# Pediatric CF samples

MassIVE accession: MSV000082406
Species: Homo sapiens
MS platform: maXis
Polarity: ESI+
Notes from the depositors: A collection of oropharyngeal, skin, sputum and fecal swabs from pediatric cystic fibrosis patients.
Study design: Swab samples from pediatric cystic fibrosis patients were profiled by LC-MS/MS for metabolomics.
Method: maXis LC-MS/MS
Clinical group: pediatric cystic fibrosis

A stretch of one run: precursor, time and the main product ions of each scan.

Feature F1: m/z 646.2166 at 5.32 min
data = [
    (105.0704, 8),
    (117.0683, 7),
    (129.0683, 8),
    (140.0111, 9),
    (141.0151, 7),
    (149.0559, 100),
    (150.0704, 11),
    (201.1176, 7),
    (285.1682, 9),
    (307.1527, 8),
    (315.1222, 29),
    (324.9316, 8),
    (331.1508, 7),
    (331.1868, 7),
    (332.1060, 37),
    (334.2009, 9),
    (335.1810, 9),
    (337.1010, 88),
    (338.1101, 22),
    (352.2114, 9),
    (365.1432, 18),
    (367.2239, 10),
    (437.1841, 8),
    (440.1947, 9),
    (446.1786, 9),
    (592.7325, 8),
    (601.3530, 7),
    (644.3746, 8)
]

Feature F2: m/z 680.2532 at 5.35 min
data = [
    (337.1024, 65),
    (338.1068, 16),
    (365.1346, 100),
    (366.1376, 31),
    (367.1058, 2),
    (367.1413, 5)
]

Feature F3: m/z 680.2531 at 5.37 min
data = [
    (337.1029, 50),
    (338.1026, 8),
    (365.1342, 100),
    (366.1369, 24),
    (367.1400, 3)
]

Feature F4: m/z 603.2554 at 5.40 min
data = [
    (95.0511, 4),
    (123.0771, 4),
    (138.1288, 4),
    (145.0915, 4),
    (258.1088, 6),
    (259.0907, 4),
    (261.1060, 38),
    (262.1129, 11),
    (272.1718, 4),
    (274.0670, 4),
    (293.1777, 4),
    (319.1903, 6),
    (337.1037, 36),
    (338.1084, 6),
    (349.1974, 4),
    (365.1335, 100),
    (366.1380, 36),
    (370.2213, 6),
    (386.9512, 4),
    (388.0156, 4),
    (395.1772, 4),
    (424.1067, 4),
    (439.1466, 5),
    (442.4498, 4),
    (468.4930, 5),
    (484.1701, 4),
    (532.3042, 4),
    (559.2403, 7)
]

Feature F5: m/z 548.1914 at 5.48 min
data = [
    (214.1024, 2),
    (227.0629, 4),
    (233.0752, 17),
    (234.0803, 6),
    (301.0349, 3),
    (335.2158, 2),
    (337.0512, 2),
    (337.1042, 100),
    (337.1865, 3),
    (338.1058, 28),
    (339.1103, 2)
]

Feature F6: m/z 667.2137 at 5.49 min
data = [
    (227.1382, 8),
    (287.1670, 4),
    (323.1848, 2),
    (335.2128, 3),
    (337.1033, 54),
    (338.1086, 14),
    (339.1056, 3),
    (353.0971, 100),
    (354.1035, 19),
    (355.1093, 3),
    (365.1307, 2),
    (369.1614, 2),
    (549.2265, 7),
    (609.2518, 11),
    (610.2493, 3)
]

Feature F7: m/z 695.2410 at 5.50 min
data = [
    (178.1445, 2),
    (254.1488, 2),
    (319.2165, 2),
    (337.1058, 7),
    (338.1019, 2),
    (351.1855, 2),
    (353.0978, 80),
    (354.1021, 17),
    (355.1000, 5),
    (365.1340, 100),
    (366.1366, 20),
    (367.1328, 4),
    (381.1019, 2)
]

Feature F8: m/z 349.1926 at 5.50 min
data = [
    (95.0764, 3),
    (98.9766, 3),
    (105.0303, 14),
    (105.0669, 5),
    (109.0225, 3),
    (111.0462, 4),
    (121.0245, 100),
    (122.0265, 16),
    (123.0410, 5),
    (149.0543, 42),
    (150.0568, 5),
    (160.9851, 6),
    (165.0504, 80),
    (166.0562, 9),
    (167.0553, 3),
    (173.0163, 5),
    (179.9690, 3),
    (197.0083, 4),
    (197.0716, 3),
    (201.0515, 3),
    (211.0878, 4),
    (215.0187, 11),
    (218.9745, 3),
    (231.0320, 3),
    (247.0802, 3),
    (261.1257, 3),
    (309.1911, 3),
    (315.1837, 3)
]

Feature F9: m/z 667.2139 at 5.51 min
data = [
    (169.0981, 3),
    (227.1404, 3),
    (337.1021, 51),
    (338.1069, 8),
    (339.1084, 2),
    (353.0972, 100),
    (354.1019, 18),
    (355.1048, 2),
    (549.2248, 2),
    (609.2495, 4)
]

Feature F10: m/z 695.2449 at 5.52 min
data = [
    (153.0939, 2),
    (261.1022, 2),
    (337.1066, 4),
    (338.1103, 2),
    (351.2156, 3),
    (353.0964, 100),
    (354.0993, 20),
    (355.0993, 4),
    (365.1319, 82),
    (366.1398, 22),
    (367.1369, 5)
]

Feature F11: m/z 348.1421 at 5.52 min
data = [
    (93.0264, 4),
    (105.0293, 36),
    (105.0647, 4),
    (107.0396, 4),
    (109.0261, 3),
    (111.0421, 8),
    (118.9988, 3),
    (121.0242, 100),
    (121.0539, 4),
    (121.0813, 5),
    (122.0279, 10),
    (128.0617, 4),
    (149.0551, 60),
    (150.0589, 4),
    (165.0515, 100),
    (165.1290, 5),
    (166.0555, 14),
    (179.0686, 5),
    (193.0746, 4),
    (197.0440, 4),
    (202.1008, 3),
    (205.0093, 4),
    (214.1107, 4),
    (215.0197, 3),
    (226.9896, 3),
    (247.0919, 4),
    (307.1047, 3),
    (309.1656, 4)
]

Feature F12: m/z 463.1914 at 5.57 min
data = [
    (105.0288, 4),
    (109.0941, 5),
    (121.0950, 4),
    (158.0857, 4),
    (183.1193, 4),
    (191.1432, 5),
    (211.1410, 3),
    (215.0213, 7),
    (219.0786, 4),
    (233.0750, 9),
    (234.0596, 3),
    (238.8846, 4),
    (243.0755, 3),
    (251.1597, 4),
    (273.1570, 3),
    (285.0547, 4),
    (295.0391, 3),
    (313.0898, 3),
    (315.1354, 3),
    (316.0093, 3),
    (347.1097, 34),
    (349.1095, 3),
    (361.1943, 5),
    (389.2487, 4),
    (401.1425, 3),
    (417.2602, 3),
    (461.2836, 5),
    (463.1932, 100)
]
